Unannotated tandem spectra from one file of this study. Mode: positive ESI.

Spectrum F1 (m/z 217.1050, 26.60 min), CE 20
# intense [over 50%]
217.105

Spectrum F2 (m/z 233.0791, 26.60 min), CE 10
# intense [over 50%]
233.079
# faint [up to 15%]
207.055 224.922 209.979 203.012 96.922 139.988 230.071

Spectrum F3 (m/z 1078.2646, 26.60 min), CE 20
# intense [over 50%]
1078.262
# faint [up to 15%]
357.063 355.065 356.066 358.063 431.083 301.054 299.057 373.095 361.022 432.083 359.061 430.085 371.097 300.057 372.097 374.095 362.022 360.024 359.023 429.085 433.081 239.090

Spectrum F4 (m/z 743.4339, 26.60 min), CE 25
# intense [over 50%]
743.433
# faint [up to 15%]
311.294 184.073 89.059 375.214 133.085 286.990 195.098 312.297 373.198 487.338 374.201 283.262 71.085 313.273 80.947 87.043 95.085 109.100 57.069 81.069 461.323 487.377

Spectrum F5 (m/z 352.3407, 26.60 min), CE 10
# intense [over 50%]
352.340
# moderate [15 to 50%]
329.324
# faint [up to 15%]
310.818 328.887 328.829 311.817 329.827 310.876 114.066 284.815 329.922 265.881 282.894 311.315 261.161 347.801 205.145 311.874 283.891

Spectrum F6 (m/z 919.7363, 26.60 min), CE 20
# intense [over 50%]
919.736 317.208
# faint [up to 15%]
637.480 318.211 337.166 311.293 277.215 341.304 343.223 278.219 59.059 133.085 312.297 283.262 372.982 89.058 638.482

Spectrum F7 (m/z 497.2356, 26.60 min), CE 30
# intense [over 50%]
497.236
# moderate [15 to 50%]
89.059
# faint [up to 15%]
133.085 184.072 104.106 57.069 71.085 158.029 90.976 226.016 85.100 95.085 80.947

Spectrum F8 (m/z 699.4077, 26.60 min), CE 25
# intense [over 50%]
699.407
# moderate [15 to 50%]
331.187
# faint [up to 15%]
264.268 311.294 89.059 369.351 133.085 105.000 265.271 312.297 71.085 184.072 57.069 252.268 283.263 85.100 518.493 332.191 95.085 83.085 370.354 97.100 425.325 282.279 81.069

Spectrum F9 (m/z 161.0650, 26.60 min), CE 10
# intense [over 50%]
161.065
# faint [up to 15%]
119.957 139.052 137.968 114.957 126.044

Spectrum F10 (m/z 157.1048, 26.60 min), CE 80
# intense [over 50%]
57.935
# moderate [15 to 50%]
92.948 74.938
# faint [up to 15%]
115.964 74.928 110.959 58.933 116.972 75.945

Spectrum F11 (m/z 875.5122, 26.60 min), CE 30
# intense [over 50%]
875.509
# moderate [15 to 50%]
311.291
# faint [up to 15%]
89.055 312.294 133.081 298.980 313.271 283.259 283.016 316.991 87.039 95.081 184.069 262.919 81.065 71.080 339.286 109.096 330.906 85.096 284.262 57.065 398.894 83.080 67.049 90.972 449.195 815.514

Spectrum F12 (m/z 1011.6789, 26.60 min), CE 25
# intense [over 50%]
1011.678
# faint [up to 15%]
312.293 89.054 311.290 370.938 133.081 313.297 87.038 308.967 283.258 184.068 226.946 398.893 286.985 90.971 366.926 177.106 71.080 80.942 465.231

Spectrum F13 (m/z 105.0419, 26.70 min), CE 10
# intense [over 50%]
64.016
# faint [up to 15%]
95.049 105.044

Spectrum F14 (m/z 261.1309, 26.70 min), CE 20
# intense [over 50%]
261.131

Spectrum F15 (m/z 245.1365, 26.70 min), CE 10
# intense [over 50%]
245.134
# moderate [15 to 50%]
209.012 207.016
# faint [up to 15%]
184.889 203.971 173.014 204.002 180.955 204.019 202.999 162.907 107.967 221.009 222.008 221.972 133.060 196.031 109.902

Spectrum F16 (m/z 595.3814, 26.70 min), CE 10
# intense [over 50%]
595.381

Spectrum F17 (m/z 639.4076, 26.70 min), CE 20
# intense [over 50%]
639.407
# faint [up to 15%]
283.263

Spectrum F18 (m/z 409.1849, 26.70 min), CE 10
# intense [over 50%]
409.184
# faint [up to 15%]
367.814 344.797 240.903 345.796 385.825 386.802 57.027 97.943 58.061 189.199 378.049 111.016 160.117 80.959 120.009 59.027

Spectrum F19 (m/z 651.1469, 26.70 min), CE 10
# intense [over 50%]
429.090
# moderate [15 to 50%]
355.071 239.095
# faint [up to 15%]
221.085 295.104 299.062 651.145 489.056 373.082

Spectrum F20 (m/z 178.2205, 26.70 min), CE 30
# intense [over 50%]
150.996 136.087 155.934 73.029 137.923 132.959 127.980 154.936 88.076
# moderate [15 to 50%]
126.138 126.942 79.007

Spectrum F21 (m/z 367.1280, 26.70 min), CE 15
# intense [over 50%]
321.122
# faint [up to 15%]
90.977 220.935 107.967 178.227 174.169 253.211 101.117 302.819 104.962 274.081 322.245

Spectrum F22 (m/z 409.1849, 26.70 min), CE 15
# intense [over 50%]
409.184
# faint [up to 15%]
344.799 80.948 345.795 141.968 362.809 199.799 204.928 236.063 168.812 158.060

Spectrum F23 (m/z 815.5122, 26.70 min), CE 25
# intense [over 50%]
184.073 815.513
# faint [up to 15%]
355.069 89.059 299.061 185.076 86.096 133.085 311.294 285.009 221.084 264.268 239.094

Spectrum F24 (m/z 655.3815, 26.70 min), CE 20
# intense [over 50%]
655.381
# faint [up to 15%]
311.294 133.085 89.059

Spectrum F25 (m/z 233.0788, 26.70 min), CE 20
# intense [over 50%]
233.079
# moderate [15 to 50%]
207.055 204.054 181.038 230.070
# faint [up to 15%]
163.028 215.090 119.001 188.190 226.206 86.958 107.140 50.011 78.022

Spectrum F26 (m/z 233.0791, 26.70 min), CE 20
# intense [over 50%]
233.080
# moderate [15 to 50%]
207.054 163.028
# faint [up to 15%]
194.911 189.044 153.029 212.923 213.921 84.960 119.002 181.039 210.900 96.922 230.070 209.979 186.044 102.970 145.018 206.912 182.011 146.842 137.012 58.013 192.205 166.995 89.088 137.140 69.041

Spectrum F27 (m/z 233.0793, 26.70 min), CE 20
# intense [over 50%]
233.079
# moderate [15 to 50%]
163.028 207.054
# faint [up to 15%]
194.912 189.044 84.960 212.922 213.920 215.090 195.910 175.132 181.039 119.002 186.045 153.029 145.018 176.901 171.947 219.195 191.108 210.899 125.968 71.085 230.068

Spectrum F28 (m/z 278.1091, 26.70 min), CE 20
# intense [over 50%]
278.109
# faint [up to 15%]
233.070 234.074 254.895 60.061 129.894 82.911 232.205 117.118 269.114 108.085 110.058

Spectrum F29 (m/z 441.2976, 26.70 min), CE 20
# intense [over 50%]
441.298
# faint [up to 15%]
114.066 307.033 185.185 402.695 213.034 63.970 272.709

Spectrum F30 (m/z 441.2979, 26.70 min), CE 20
# intense [over 50%]
441.298
# faint [up to 15%]
385.149 269.872 413.272 270.870 384.144 307.209 89.060 274.972 373.860 240.004 112.119 82.087 88.961 65.963

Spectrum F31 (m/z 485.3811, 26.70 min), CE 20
# intense [over 50%]
485.381
# faint [up to 15%]
411.100 72.993 311.010 432.818 191.152 288.695 313.856 382.810 358.268 135.871

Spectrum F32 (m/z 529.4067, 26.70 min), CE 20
# intense [over 50%]
529.407
# faint [up to 15%]
178.229 399.182 467.181 411.453 335.255 115.065 348.088 228.248 174.220 443.871 524.733 456.727

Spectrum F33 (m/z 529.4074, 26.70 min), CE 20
# intense [over 50%]
529.408
# faint [up to 15%]
432.364 133.086 369.862 185.093 80.948 119.970 353.160 161.975 131.924 137.951 110.958 139.136 107.967

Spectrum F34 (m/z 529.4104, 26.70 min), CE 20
# intense [over 50%]
529.409
# faint [up to 15%]
178.225 403.282 89.060 408.476 277.065 404.439 470.399 77.081 511.868 401.007 438.872 225.979 395.213 170.015 152.002 433.840 247.782 115.010 313.386

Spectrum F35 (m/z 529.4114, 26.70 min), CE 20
# intense [over 50%]
529.408
# faint [up to 15%]
90.977 367.994 309.176 162.093 70.090 118.108 376.038 257.970 373.773 364.700 166.028 386.884 124.142 50.895 118.893

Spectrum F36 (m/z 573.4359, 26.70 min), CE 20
# intense [over 50%]
573.436
# faint [up to 15%]
133.086 488.284 509.140 89.060 366.113 402.397 293.302 450.130 317.319 169.171 116.015 236.829 435.668

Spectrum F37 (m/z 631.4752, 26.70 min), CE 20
# intense [over 50%]
631.476
# faint [up to 15%]
178.229 292.737 204.931 455.067 564.274 572.939 203.992 187.138 527.176 418.415 104.033 388.091 350.947 194.872 313.816 83.941 549.456 244.757 169.043

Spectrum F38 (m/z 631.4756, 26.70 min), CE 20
# intense [over 50%]
631.475
# faint [up to 15%]
178.224 133.086 431.657 483.971 283.893 120.845 200.842 222.835 55.931 183.105 63.000 302.919

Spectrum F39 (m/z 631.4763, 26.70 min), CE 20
# intense [over 50%]
631.477
# faint [up to 15%]
373.792 331.960 499.113 142.842 121.131 341.010 58.081 553.392 289.842 96.889 486.720 385.068 181.902 328.771 141.880 439.840 90.958

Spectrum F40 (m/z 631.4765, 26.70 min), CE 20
# intense [over 50%]
631.476
# faint [up to 15%]
178.215 499.806 398.702 370.834 256.016 370.109 253.039 353.299 85.092 75.030 174.883

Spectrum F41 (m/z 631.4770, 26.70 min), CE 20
# intense [over 50%]
631.476
# faint [up to 15%]
83.071 411.757 341.207 89.885 433.468 274.789 341.847 372.794 119.901 65.921 79.079 538.157 533.066 553.742

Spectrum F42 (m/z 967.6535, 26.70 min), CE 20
# intense [over 50%]
967.652
# faint [up to 15%]
133.081 89.054 184.068 312.294 177.107 311.290 87.039 117.086 59.043 313.297 286.986 909.538 299.057 301.055 361.021 907.526 357.063 131.065 348.957 239.090

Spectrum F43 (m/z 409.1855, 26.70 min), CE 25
# intense [over 50%]
409.184
# faint [up to 15%]
80.948 146.990 60.082 106.993 198.973 99.002

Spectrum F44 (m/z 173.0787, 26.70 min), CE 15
# intense [over 50%]
173.079
# faint [up to 15%]
149.941

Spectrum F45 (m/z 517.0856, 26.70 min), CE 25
# intense [over 50%]
341.054
# moderate [15 to 50%]
339.038 229.001
# faint [up to 15%]
295.048 297.064 269.069 357.048 323.043 268.996 401.077 203.022 383.065 256.996 185.011 431.087 225.006 223.026 342.056 241.038 339.059 315.656 278.693 291.338 158.058 139.033 225.102 287.007 466.022

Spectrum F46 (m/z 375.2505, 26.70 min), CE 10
# intense [over 50%]
375.250
# faint [up to 15%]
306.894

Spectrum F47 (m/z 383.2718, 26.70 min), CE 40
# intense [over 50%]
159.021
# faint [up to 15%]
173.079 228.999 80.948 327.079 184.889 308.901 229.996 57.070 325.881

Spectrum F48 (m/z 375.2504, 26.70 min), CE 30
# intense [over 50%]
375.250
# faint [up to 15%]
90.976 249.109 211.973

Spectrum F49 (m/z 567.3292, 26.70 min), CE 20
# intense [over 50%]
567.329
# faint [up to 15%]
226.951 311.294 89.059 133.085

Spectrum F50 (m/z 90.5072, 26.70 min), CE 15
# intense [over 50%]
88.005
# faint [up to 15%]
78.999 77.013 56.965

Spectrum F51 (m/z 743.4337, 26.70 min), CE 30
# intense [over 50%]
743.432
# faint [up to 15%]
311.292 89.057 375.213 133.083 312.296 283.261 373.197 71.082 95.082 374.200 195.097 57.067

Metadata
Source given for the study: Homo sapiens
Study: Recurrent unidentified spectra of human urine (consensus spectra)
